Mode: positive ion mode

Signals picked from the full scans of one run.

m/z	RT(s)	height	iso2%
371.025	168	4.9e1	-
292.014	168	4.8e1	-
355.108	168	8.0e1	-
250.001	168	4.9e1	-
297.084	169	4.2e1	-
125.963	169	4.1e1	-
147.937	170	5.9e1	-
142.988	170	4.4e1	-
364.016	171	4.8e1	-
351.069	171	4.3e1	-
353.075	172	1.6e2	-
459.044	172	1.5e2	-
135.102	172	1.1e2	-
314.178	172	8.9e1	-
789.210	172	5.5e1	-
137.059	172	5.4e1	-
570.095	172	1.2e2	-
320.134	172	4.2e1	-
139.987	173	6.3e1	-
133.975	173	5.7e1	-
114.961	173	5.3e1	-
285.984	174	1.8e2	-
543.113	174	4.5e1	-
381.070	174	4.1e1	-
248.971	175	1.8e2	-
284.990	175	1.2e2	-
562.898	175	6.0e1	-
563.897	175	6.0e1	-
682.989	175	5.5e1	-
322.023	175	5.2e1	-
318.937	175	4.6e1	-
248.968	175	1.9e2	-
157.975	175	1.8e2	-
435.018	175	1.6e2	-
350.985	175	1.6e2	-
430.016	175	1.4e2	-
244.975	175	1.2e2	-
213.037	175	1.2e2	-
130.063	175	9.4e1	-
159.970	175	7.7e1	-
242.988	175	5.2e1	-
201.963	175	5.2e1	-
558.903	175	4.6e1	-
285.989	176	1.6e2	-
297.082	177	5.1e1	-
141.959	178	1.2e2	-
139.985	178	7.6e1	-
113.964	178	1.1e2	-
138.979	178	9.5e1	-
128.952	178	6.3e1	-
149.934	178	5.4e1	-
186.968	179	1.4e2	-
298.095	179	1.1e2	-
140.952	179	7.6e1	-
100.012	179	7.1e1	-
158.962	179	1.6e2	-
145.954	179	1.2e2	-
114.960	179	6.2e1	-
101.009	179	4.7e1	-
117.960	180	1.6e2	-
449.107	180	1.4e2	-
178.035	180	6.8e1	-
160.079	180	6.2e1	-
103.059	181	4.0e1	-
449.983	182	5.5e1	-
316.944	182	8.6e1	-
794.900	182	6.9e1	-
114.037	182	6.7e1	-
792.915	182	6.5e1	-
145.048	182	5.3e1	-
398.023	183	1.8e2	-
536.128	183	1.6e2	-
132.048	183	1.5e2	-
899.031	183	8.8e1	-
577.066	183	8.6e1	-
516.984	183	8.5e1	-
114.038	183	8.3e1	-
1378.008	183	6.8e1	-
916.064	183	6.6e1	-
374.076	183	6.4e1	-
315.926	183	5.9e1	-
579.064	183	5.5e1	-
400.020	183	9.0e1	-
690.016	183	7.0e1	-
392.145	183	6.5e1	-
509.948	183	5.4e1	-
771.979	183	5.3e1	-
236.946	183	4.2e1	-
229.153	184	5.8e1	-
250.144	184	1.5e2	-
543.155	185	9.0e1	-
191.033	185	8.9e1	-
800.125	185	7.4e1	-
174.989	185	5.8e1	-
347.129	185	7.8e1	-
493.974	186	7.5e1	-
495.969	186	4.3e1	-
357.047	186	1.2e2	-
778.096	186	1.1e2	-
401.248	186	9.4e1	-
121.064	186	8.8e1	-
179.025	187	9.1e1	-
359.040	187	4.8e1	-
140.992	187	9.1e1	-
339.989	187	6.5e1	-
154.024	187	6.3e1	-
427.045	187	4.9e1	-
425.044	188	1.1e2	-
389.001	188	1.1e2	-
384.020	188	8.3e1	-
139.988	188	7.9e1	-
390.992	188	5.5e1	-
209.092	188	9.4e1	-
146.062	189	1.2e2	-
237.087	189	9.1e1	-
221.092	189	8.8e1	-
159.091	189	7.7e1	-
190.078	189	7.6e1	-
757.219	189	7.6e1	-
130.064	189	4.1e1	-
191.033	189	5.5e1	-
145.955	190	1.1e2	-
192.066	190	9.3e1	-
128.952	190	5.6e1	-
297.079	191	4.1e1	-
154.966	192	9.1e1	-
381.090	192	1.7e2	-
280.024	192	1.5e2	-
579.134	192	1.1e2	-
281.042	192	5.8e1	-
399.054	192	4.9e1	-
180.079	192	4.7e1	-
392.051	192	4.5e1	-
447.060	193	1.2e2	-
149.932	193	5.2e1	-
360.164	193	4.0e1	-
137.965	193	5.2e1	-
138.980	194	9.1e1	-
182.963	194	6.6e1	-
178.990	194	4.5e1	-
140.951	194	6.1e1	-
142.990	194	4.5e1	-
147.934	195	5.5e1	-
125.965	195	5.4e1	-
114.961	195	5.0e1	-
554.032	196	2.0e2	-
310.024	196	1.9e2	-
472.075	196	1.6e2	-
966.186	196	1.5e2	-
218.120	196	1.3e2	-
1594.186	196	1.2e2	-
561.127	196	1.1e2	-
377.986	196	1.1e2	-
1171.042	196	7.6e1	-
235.539	196	6.8e1	-
1169.054	196	5.5e1	-
607.065	196	4.4e1	-
1040.144	197	1.9e2	-
803.138	197	1.9e2	34
1042.149	197	1.5e2	-
379.988	197	1.4e2	-
1533.262	197	1.3e2	-
1456.310	197	1.2e2	77
1035.157	197	9.6e1	-
960.186	197	9.4e1	-
1592.197	197	9.3e1	-
376.989	197	9.0e1	-
1033.150	197	7.7e1	-
373.988	197	7.3e1	-
773.136	197	5.0e1	-
883.245	197	4.9e1	-
1031.150	197	4.2e1	-
612.080	197	4.1e1	-
576.214	197	2.0e2	-
721.182	197	1.9e2	-
136.111	197	1.5e2	-
827.314	197	1.3e2	-
556.119	197	1.1e2	-
1037.148	197	9.4e1	-
202.470	197	8.5e1	-
436.144	197	8.1e1	-
170.098	197	7.9e1	-
1482.336	197	7.6e1	-
202.544	197	7.4e1	-
381.989	197	6.8e1	-
613.084	197	5.6e1	-
724.185	197	4.5e1	-
772.121	197	4.5e1	-
610.082	197	4.3e1	-
1115.101	197	4.1e1	-
1402.382	197	4.1e1	-
725.180	197	4.0e1	-
255.109	198	1.5e2	-
1493.203	198	1.0e2	58
253.898	198	6.5e1	-
656.166	198	5.1e1	-
134.095	198	4.4e1	-
363.136	198	4.4e1	-
697.233	198	4.3e1	-
1356.337	198	3.9e1	-
